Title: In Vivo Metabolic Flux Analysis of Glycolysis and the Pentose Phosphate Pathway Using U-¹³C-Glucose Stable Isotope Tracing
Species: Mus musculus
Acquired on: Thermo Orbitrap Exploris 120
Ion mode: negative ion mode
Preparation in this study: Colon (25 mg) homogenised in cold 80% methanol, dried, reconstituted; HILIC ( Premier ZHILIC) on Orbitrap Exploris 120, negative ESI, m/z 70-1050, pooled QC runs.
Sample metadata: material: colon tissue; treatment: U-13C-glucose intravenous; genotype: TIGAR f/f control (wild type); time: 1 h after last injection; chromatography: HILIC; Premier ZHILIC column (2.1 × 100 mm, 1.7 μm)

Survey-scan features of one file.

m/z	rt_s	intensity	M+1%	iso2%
120.0316	305	2.6e5	-	-
556.0934	305	2.0e5	31	-
698.1354	305	1.9e5	-	-
428.0588	306	1.5e6	13	-
538.0828	306	8.2e5	19	-
731.0748	306	6.9e5	-	-
665.1394	306	6.0e5	26	-
443.9866	306	4.8e5	21	-
368.0376	306	4.6e5	-	-
753.0567	306	2.8e5	32	-
350.0693	306	2.5e5	-	-
99.0451	306	1.7e5	-	-
161.0455	306	5.8e5	-	-
418.0017	306	4.2e5	12	-
523.9582	306	4.0e5	23	-
424.0331	306	3.8e5	17	-
444.0328	306	3.7e5	-	-
737.0827	306	3.2e5	25	15
651.1414	306	3.1e5	-	-
466.0146	306	2.8e5	-	-
141.0170	306	7.5e5	-	-
450.0408	306	3.4e5	-	-
176.8953	306	2.1e5	-	-
431.0333	306	1.9e5	-	-
134.8947	307	8.9e5	-	-
245.9711	307	3.9e5	-	-
548.0177	307	1.8e5	-	-
110.9853	307	6.0e5	-	-
146.0459	307	5.0e5	-	-
403.5555	307	1.3e6	31	-
133.0145	307	1.1e6	-	-
165.0404	307	3.8e5	-	-
830.1006	307	2.5e5	36	-
1031.1463	307	1.9e5	-	-
129.0193	307	8.9e5	-	-
480.0303	307	7.1e5	12	-
304.0786	307	5.4e5	16	-
103.0037	307	2.5e5	-	-
808.1185	308	1.1e6	24	11
273.1205	308	4.6e5	13	-
496.0042	308	2.5e5	-	-
684.0839	308	2.4e5	27	-
198.8987	308	2.4e5	-	-
518.0150	308	2.3e5	-	-
614.0048	308	1.8e5	-	-
1009.1646	308	5.5e5	38	-
270.8773	308	5.4e5	-	-
86.0109	308	3.0e5	-	-
970.1884	308	1.7e5	-	-
212.9336	309	5.3e5	-	-
562.0358	309	2.7e5	33	-
393.0178	309	2.4e5	-	-
260.9337	309	2.1e5	-	-
222.9778	309	1.3e6	-	-
382.8698	309	9.3e5	19	-
244.9597	309	7.6e5	-	-
306.9810	309	4.7e5	-	-
436.8933	309	4.3e5	-	-
924.0423	309	3.1e5	-	-
470.9086	309	2.4e5	-	-
342.9113	309	1.3e6	11	-
133.0145	309	1.1e6	-	-
812.0504	309	6.6e5	-	-
86.0110	309	4.8e5	-	-
265.9336	309	3.6e5	-	-
930.0508	309	3.6e5	35	-
969.1854	309	3.2e5	-	-
73.5673	309	2.7e5	-	-
425.0808	309	2.7e5	-	-
358.9160	309	2.2e5	-	-
102.0560	309	1.3e6	-	-
652.0464	309	8.8e5	23	10
211.9107	309	8.6e5	18	-
165.0404	309	6.6e5	-	-
179.8844	309	5.0e5	-	-
908.0695	309	4.5e5	32	12
250.9184	309	2.8e5	-	-
760.0790	309	2.5e5	31	-
344.9684	309	2.3e5	-	-
545.0705	309	2.0e5	-	-
194.9004	310	9.1e5	-	-
198.8933	310	5.4e5	-	-
180.8999	310	5.2e5	-	-
208.9160	310	3.6e5	-	-
298.0238	310	3.0e5	-	-
176.8899	310	3.0e5	-	-
674.0284	310	2.4e5	-	-
698.1815	310	2.3e5	-	-
283.9440	310	2.3e5	-	-
453.1016	310	2.2e5	-	-
368.9993	310	2.1e5	-	-
394.9081	310	2.1e5	-	-
284.9414	310	1.9e5	-	-
212.9089	310	1.9e5	-	-
96.9695	310	1.8e5	-	-
149.0559	310	9.1e5	-	-
946.0248	310	2.9e5	-	-
330.0765	310	2.7e5	-	-
282.0384	310	2.3e5	-	-
180.8827	310	1.9e5	-	-
